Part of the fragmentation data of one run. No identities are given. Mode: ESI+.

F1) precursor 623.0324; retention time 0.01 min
623.032 100
559.015 4
558.014 33
541.007 9
540.004 98
477.987 38
475.989 22
457.980 7
455.982 19
415.966 12
413.970 13
393.963 21
353.946 4
351.951 8
331.944 9
289.933 6
287.937 4
269.923 4

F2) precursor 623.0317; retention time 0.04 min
623.032 100
558.015 29
541.007 10
540.004 92
477.985 33
475.991 21
457.978 6
455.984 16
415.965 12
413.969 11
395.958 4
393.963 22
351.951 9
331.945 9
290.915 4
289.931 7

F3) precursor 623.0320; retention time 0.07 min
623.032 100
559.017 4
558.015 30
541.006 9
540.003 91
478.982 4
477.986 38
475.990 18
457.978 5
455.982 16
415.966 15
413.971 12
393.964 18
351.951 7
331.944 9
289.932 6

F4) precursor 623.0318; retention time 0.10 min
623.032 100
558.015 25
541.007 7
540.004 81
477.985 33
475.990 17
455.982 16
415.967 10
413.969 10
393.965 14
353.946 4
351.950 6
331.944 8
290.916 5
289.930 4

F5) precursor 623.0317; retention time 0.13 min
623.032 100
558.015 30
541.003 10
540.004 91
477.986 30
475.990 19
457.978 6
455.981 17
415.966 12
413.967 12
395.958 4
393.965 18
351.951 6
331.943 7
290.917 4

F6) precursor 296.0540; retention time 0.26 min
296.054 10
236.977 26
161.976 2
112.870 2
105.084 4
104.080 100
86.068 27

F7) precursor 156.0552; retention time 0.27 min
156.056 4
111.030 5
110.045 100
95.034 15
93.016 37
83.030 39
82.023 16
81.017 7

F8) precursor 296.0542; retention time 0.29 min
296.053 14
236.977 25
236.133 3
166.052 15
163.974 3
162.977 3
161.974 42
136.039 2
117.981 15
116.044 2
105.082 4
104.080 100
86.068 26
71.041 2

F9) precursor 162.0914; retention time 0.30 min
162.091 100
160.109 2
160.077 6
144.079 3
104.016 4
103.065 4
103.012 69
102.065 89
98.033 2
86.004 2
85.000 52
84.015 2
60.049 3

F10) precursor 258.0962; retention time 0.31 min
258.096 3
184.054 27
166.042 7
125.018 6
124.975 44
124.015 100
104.080 31
98.957 6
86.068 11

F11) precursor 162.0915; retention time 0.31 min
162.091 97
160.076 5
104.014 3
103.068 5
103.012 73
102.065 100
98.033 7
84.999 48
84.016 8
70.034 4

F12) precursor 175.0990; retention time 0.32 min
175.099 5
158.068 3
130.074 27
128.083 5
116.045 15
114.029 19
112.061 8
98.033 5
96.016 3
86.031 4
84.053 3
72.050 5
71.036 4
71.019 2
70.034 100
68.018 5

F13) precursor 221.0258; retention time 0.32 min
176.108 48
162.034 18
144.042 25
138.031 70
130.062 28
130.025 22
126.030 24
120.041 23
114.029 14
102.028 100
96.017 20
87.992 13
86.067 13
86.031 16
84.052 37
84.015 50
74.030 13
72.050 49

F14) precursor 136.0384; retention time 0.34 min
136.038 52
120.013 7
119.010 100
109.025 7
94.012 7
91.996 20
64.983 2

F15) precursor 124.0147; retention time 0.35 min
124.015 89
121.998 9
106.002 5
105.017 5
97.020 3
96.017 26
95.022 3
81.021 6
80.020 100
79.011 9
78.004 72

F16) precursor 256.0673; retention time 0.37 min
184.054 12
166.041 3
130.026 4
125.018 5
124.975 24
124.015 100
112.025 8
104.080 17
98.957 3
86.067 7
84.051 2
84.015 3

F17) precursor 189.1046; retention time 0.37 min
148.018 24
144.079 13
142.063 29
130.062 8
130.025 10
128.045 25
124.049 8
120.020 11
118.062 10
117.049 10
116.045 100
114.028 8
110.045 9
84.052 32
84.015 21
82.036 25
72.050 94
70.034 84

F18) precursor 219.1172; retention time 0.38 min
172.076 7
158.037 5
136.039 10
132.078 5
130.024 7
128.046 6
126.066 6
116.046 32
102.028 6
98.033 5
86.067 100
84.999 12
84.053 5
84.015 12
82.035 6
74.030 26
72.050 9
70.034 22

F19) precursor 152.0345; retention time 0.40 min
152.034 26
136.008 6
135.006 100
134.023 5
128.021 3
110.009 29
107.009 8
92.981 3
82.011 2
79.995 3

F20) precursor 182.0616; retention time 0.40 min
165.033 4
148.019 3
147.021 7
137.054 4
136.053 62
124.024 3
123.019 52
120.027 4
119.024 72
118.039 7
107.022 18
105.018 6
103.028 4
96.025 2
95.021 42
92.030 6
91.026 100
77.008 8

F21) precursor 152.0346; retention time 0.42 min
152.035 25
136.010 5
135.006 100
134.022 5
128.022 3
110.009 34
109.024 3
107.008 7
92.979 4
82.010 2
79.996 3

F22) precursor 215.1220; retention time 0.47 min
125.046 2
117.049 3
116.045 100
86.066 2
84.999 10
84.053 2
72.050 47
70.034 34

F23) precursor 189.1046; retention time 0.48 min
143.104 21
142.100 100
142.064 8
138.979 12
124.088 13
120.054 19
110.983 18
110.040 10
101.050 8
100.049 54
98.947 12
86.067 80
86.031 30
84.052 36
84.015 7
83.038 7
82.035 22
70.034 14

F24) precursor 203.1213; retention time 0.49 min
174.057 46
158.097 10
144.078 5
143.048 3
136.038 7
130.064 4
128.046 6
114.028 6
110.045 6
103.026 6
100.047 4
98.071 6
98.032 8
96.016 6
86.068 100
84.999 4
84.051 6
69.038 9

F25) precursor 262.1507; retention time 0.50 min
262.151 22
203.074 7
200.110 8
182.098 5
159.044 7
144.079 19
144.043 7
130.063 4
130.026 8
116.045 8
114.028 8
103.012 7
101.031 4
86.068 13
86.032 6
85.000 100
84.052 9
84.016 7

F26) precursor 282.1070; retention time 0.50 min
152.034 23
151.041 3
137.039 5
137.023 9
136.038 100
135.006 3
120.055 11
119.010 3

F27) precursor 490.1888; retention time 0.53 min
311.119 12
310.117 74
293.108 17
292.106 100
265.114 7
264.109 35
246.098 13
245.086 4
244.080 11
198.072 5
166.065 21
143.034 5
132.057 5
127.018 4
120.056 18
116.046 4
97.001 4
85.000 4

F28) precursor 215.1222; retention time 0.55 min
154.067 3
117.048 3
116.045 100
100.049 4
98.948 2
98.033 2
86.067 4
84.052 5
72.050 50
70.034 29

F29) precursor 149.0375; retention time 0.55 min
131.022 4
121.039 4
119.041 3
110.011 4
107.040 5
106.022 4
105.017 33
104.030 5
103.027 100
95.022 14
93.043 4
93.015 4
91.026 19
84.015 4
79.024 19
77.009 50

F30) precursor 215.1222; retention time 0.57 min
154.065 5
117.048 6
116.045 100
110.044 4
100.048 6
86.067 5
86.032 3
84.014 3
72.050 41
70.034 33

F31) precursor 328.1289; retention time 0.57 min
310.117 21
292.106 41
264.109 57
246.098 23
194.085 14
178.067 8
166.065 34
164.036 10
162.071 11
161.047 12
144.058 8
143.034 10
132.057 48
130.041 7
120.056 100
112.013 6
103.027 10
91.026 7

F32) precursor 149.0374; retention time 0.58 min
135.008 6
107.021 5
105.019 37
103.027 100
102.020 8
95.021 19
93.042 5
91.025 11
84.016 12
79.024 22
77.009 64

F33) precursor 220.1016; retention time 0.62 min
202.089 27
184.078 33
173.109 9
166.065 7
142.063 32
132.078 24
124.051 100
113.033 12
103.049 5
97.996 49
96.054 11
95.021 24
90.027 29
86.067 46
85.036 12
72.013 5
69.998 15
67.022 6

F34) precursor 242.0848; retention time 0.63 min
242.085 100
240.119 22
224.073 16
190.070 27
164.002 9
145.991 9
141.080 22
127.029 8
120.057 24
113.081 32
112.015 8
110.045 16
109.997 18
86.068 15
85.010 8
84.053 14
84.017 20
83.031 32

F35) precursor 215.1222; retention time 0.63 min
170.072 2
169.029 2
155.060 2
154.064 3
132.079 2
116.045 100
110.045 6
100.051 2
86.068 11
86.031 3
72.050 32
70.034 28

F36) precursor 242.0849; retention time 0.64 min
242.084 100
224.070 17
208.078 16
190.066 40
180.083 12
148.055 12
141.080 36
127.977 11
127.023 12
124.015 21
120.057 25
113.082 37
112.015 13
109.996 33
86.068 47
84.051 11
84.015 38
83.031 88

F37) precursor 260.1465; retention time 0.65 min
243.123 7
242.134 43
198.114 7
197.110 47
196.126 16
184.054 6
158.075 5
152.084 7
132.078 41
129.042 13
124.975 7
104.080 5
102.028 7
101.043 7
86.068 85
84.999 6
84.015 100
83.031 31

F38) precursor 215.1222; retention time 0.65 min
154.067 2
124.051 3
117.048 5
116.045 100
110.046 5
109.999 4
91.027 2
86.068 20
84.930 2
84.015 6
72.050 42
70.034 49

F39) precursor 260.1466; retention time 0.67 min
243.125 6
242.135 48
198.114 6
197.110 41
196.125 23
158.075 12
152.084 4
136.038 4
132.078 42
129.041 10
127.978 5
124.976 6
102.028 7
101.045 8
86.067 72
85.018 5
84.016 100
83.031 42

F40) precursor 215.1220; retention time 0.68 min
199.035 6
168.063 5
156.986 11
116.045 100
112.944 3
110.949 3
110.046 11
100.049 3
99.068 3
96.983 4
96.016 3
91.026 3
86.068 5
84.931 4
84.051 8
84.016 3
72.051 41
70.035 39

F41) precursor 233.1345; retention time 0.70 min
187.124 6
173.061 8
169.113 4
144.078 9
142.100 5
132.078 16
130.040 2
120.056 5
86.068 24
86.003 5
85.000 100
84.053 2
84.015 5
74.030 36

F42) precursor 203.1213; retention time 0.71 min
160.020 4
158.072 3
156.157 3
142.064 11
132.079 27
130.041 3
127.976 4
124.050 3
113.034 3
108.017 3
106.040 3
98.946 7
97.999 4
96.054 3
87.071 3
86.067 100
84.017 3

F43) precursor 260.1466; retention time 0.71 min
243.122 7
242.135 27
197.110 39
196.126 13
184.054 6
158.075 17
144.043 5
136.037 4
132.078 38
129.041 10
127.977 4
124.976 4
110.045 4
104.080 9
102.028 7
86.068 58
84.015 100
83.031 18

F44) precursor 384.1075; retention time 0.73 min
384.105 3
253.060 10
252.058 100
234.046 15
206.050 11
192.033 15
188.038 14
163.058 3
162.056 22
136.039 13

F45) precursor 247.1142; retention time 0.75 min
201.105 18
184.078 9
166.066 33
156.080 17
141.079 100
138.068 9
132.078 34
124.016 8
116.046 11
113.082 52
109.998 48
100.012 5
97.996 8
88.010 38
86.067 98
85.009 6
84.052 7
69.998 14

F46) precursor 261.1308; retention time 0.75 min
243.117 5
198.113 4
197.110 37
152.085 3
141.043 3
133.081 2
132.078 49
129.043 3
102.028 25
87.071 2
86.067 64
85.018 3
85.000 3
84.015 100

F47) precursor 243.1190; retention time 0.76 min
209.083 10
197.108 12
191.072 11
155.095 7
152.122 8
141.080 42
132.078 36
121.058 12
120.055 9
113.081 33
113.009 8
110.045 20
109.997 11
88.011 15
86.068 100
84.052 15
84.015 89
70.034 11

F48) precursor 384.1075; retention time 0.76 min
384.106 2
253.061 12
252.058 100
234.046 16
206.050 10
192.032 14
188.038 14
163.059 2
162.056 22
136.039 14

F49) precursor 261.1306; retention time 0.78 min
243.118 5
198.112 3
197.110 37
152.086 4
141.043 5
132.078 51
129.042 4
102.028 24
87.072 2
86.067 62
85.020 2
84.015 100

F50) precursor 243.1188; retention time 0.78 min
225.143 10
197.108 12
191.071 17
182.027 17
181.083 14
156.078 9
141.080 17
140.997 16
132.078 28
129.078 29
121.060 26
120.056 25
116.044 15
110.045 30
86.068 100
85.010 8
84.051 19
84.016 91

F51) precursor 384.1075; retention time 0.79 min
384.109 3
253.061 9
252.059 100
234.047 16
206.050 10
192.033 13
188.039 16
162.056 21
148.040 2
136.039 11

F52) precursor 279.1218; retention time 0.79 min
277.105 67
232.097 7
231.097 95
215.124 5
214.070 6
208.044 13
203.064 26
169.114 6
163.037 8
162.033 76
147.021 5
137.056 6
136.052 100
119.024 21
116.045 23
113.081 5
91.025 19
70.035 15

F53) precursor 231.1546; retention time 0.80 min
173.060 5
144.079 8
118.061 3
87.071 6
86.068 99
86.003 5
84.999 100
84.052 2
72.050 4
70.035 2
69.038 10

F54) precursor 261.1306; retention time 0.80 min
243.117 4
197.111 37
175.099 2
158.975 3
152.084 8
132.078 46
129.080 3
129.041 4
120.057 3
110.044 5
103.030 3
102.028 26
87.069 4
86.068 70
85.017 4
84.050 9
84.015 100
70.036 2

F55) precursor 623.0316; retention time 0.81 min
623.031 100
558.016 25
541.005 10
540.003 91
477.985 31
475.990 15
457.977 6
455.981 17
415.966 12
413.970 9
393.965 17
353.948 4
351.951 6
331.943 9
289.931 5
269.922 4

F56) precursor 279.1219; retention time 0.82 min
277.105 82
232.101 15
231.097 100
216.090 5
208.043 15
204.067 6
203.064 32
202.070 6
188.052 4
163.037 12
162.034 99
149.001 4
136.052 37
119.024 7
116.045 9
91.026 6
84.051 3
70.034 5

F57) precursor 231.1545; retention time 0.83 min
173.060 3
144.080 3
118.061 3
116.045 11
87.071 3
86.068 100
86.003 3
84.999 42
72.051 5
70.034 4
69.039 14

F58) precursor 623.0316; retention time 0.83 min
623.031 100
558.015 26
541.007 8
540.003 83
477.986 32
475.990 19
457.978 4
455.982 16
415.968 11
413.971 10
393.964 19
351.951 5
331.944 9
289.931 5

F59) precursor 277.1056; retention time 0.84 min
277.105 81
232.099 14
231.096 100
214.068 5
208.043 13
204.079 3
203.065 23
202.069 7
163.038 9
162.034 82
158.096 9
143.093 3
136.052 11
132.078 8
117.042 3
116.045 3
91.024 3
86.068 7

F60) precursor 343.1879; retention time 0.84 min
230.096 13
228.116 10
213.071 32
211.093 14
200.123 8
197.045 11
196.042 100
195.056 15
194.062 8
183.094 50
171.057 34
157.074 13
141.080 15
138.067 13
116.045 62
110.046 16
86.067 41
84.015 8

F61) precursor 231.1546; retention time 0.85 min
116.045 49
87.070 5
86.068 100
84.999 21
72.049 3
70.034 23
69.039 9

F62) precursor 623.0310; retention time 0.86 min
623.032 100
558.014 26
541.007 9
540.003 91
477.986 33
475.990 17
457.977 5
455.983 17
415.964 10
413.970 9
395.958 5
393.964 17
373.955 4
353.945 5
351.951 8
331.944 10
289.930 6

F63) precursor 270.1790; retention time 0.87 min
270.179 18
253.150 5
220.082 2
212.132 11
211.127 100
184.133 3
183.130 59
166.102 16
155.061 2
141.080 8
138.104 14
136.038 4
129.079 3
128.083 4
113.083 4
98.033 17
86.067 4
70.035 3

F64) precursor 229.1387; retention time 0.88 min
117.048 3
116.045 100
86.067 73
84.998 5
84.052 3
72.051 3
70.034 33
69.039 9

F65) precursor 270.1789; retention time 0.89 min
270.179 23
253.150 7
212.130 10
211.127 100
184.133 5
183.130 61
182.148 3
166.102 13
141.081 8
138.105 12
136.039 3
129.078 3
128.083 3
113.081 4
110.045 4
98.032 28
86.066 5
70.033 3

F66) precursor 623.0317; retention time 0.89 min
623.031 100
558.014 29
541.005 8
540.004 84
477.985 31
475.990 20
455.982 14
415.966 13
413.969 10
393.964 14
351.951 7
331.943 9
289.928 4

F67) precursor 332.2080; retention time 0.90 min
219.119 8
203.100 21
201.106 6
199.162 10
187.088 14
186.104 6
185.145 49
169.078 6
162.055 9
144.043 9
143.095 17
141.080 8
129.080 10
127.062 8
116.046 14
86.068 100
84.015 9
72.050 24

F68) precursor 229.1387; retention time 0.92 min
132.078 8
117.047 4
116.045 100
86.067 92
84.051 3
72.050 60
70.034 29
69.038 5

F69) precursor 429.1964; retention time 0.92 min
429.196 53
299.154 2
298.151 21
297.148 100
280.120 4
254.103 4
242.102 5
227.062 2
225.076 3
211.058 10
205.078 2
188.051 11
187.088 3
166.065 3
146.039 3
116.045 4

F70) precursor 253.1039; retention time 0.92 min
205.978 8
190.068 5
166.067 14
162.070 6
154.066 4
149.034 5
146.978 4
146.073 10
146.037 6
144.058 11
131.024 5
120.056 100
110.045 6
107.025 4
105.043 6
103.029 9
86.069 3
84.053 7

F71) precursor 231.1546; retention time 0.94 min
132.078 8
116.045 44
87.070 3
86.068 100
84.999 2
72.050 62
70.034 18
69.038 7

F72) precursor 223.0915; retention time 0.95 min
221.040 2
187.073 2
186.071 20
185.063 13
166.066 5
149.040 2
131.025 2
123.066 3
121.059 4
120.056 100
108.041 12
107.031 5
103.028 10

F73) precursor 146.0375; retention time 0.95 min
146.037 3
144.056 34
143.050 35
142.043 3
129.027 5
128.025 13
127.030 4
119.044 4
118.039 71
117.032 79
116.029 6
115.028 24
104.025 2
92.031 7
91.026 100
90.018 8
89.010 5
65.009 3

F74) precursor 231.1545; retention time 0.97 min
132.078 2
116.045 51
87.071 3
86.068 100
84.016 3
72.050 32
70.034 22
69.039 3

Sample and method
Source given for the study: Several mushrooms species
Mass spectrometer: impact HD
Material: mushroom fruiting body tissue
Extract: methanol
Setting: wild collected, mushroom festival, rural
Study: Mount Pisgah Mushrooms 2019 Samples
Tags: Mushrooms, Mount Pisgah
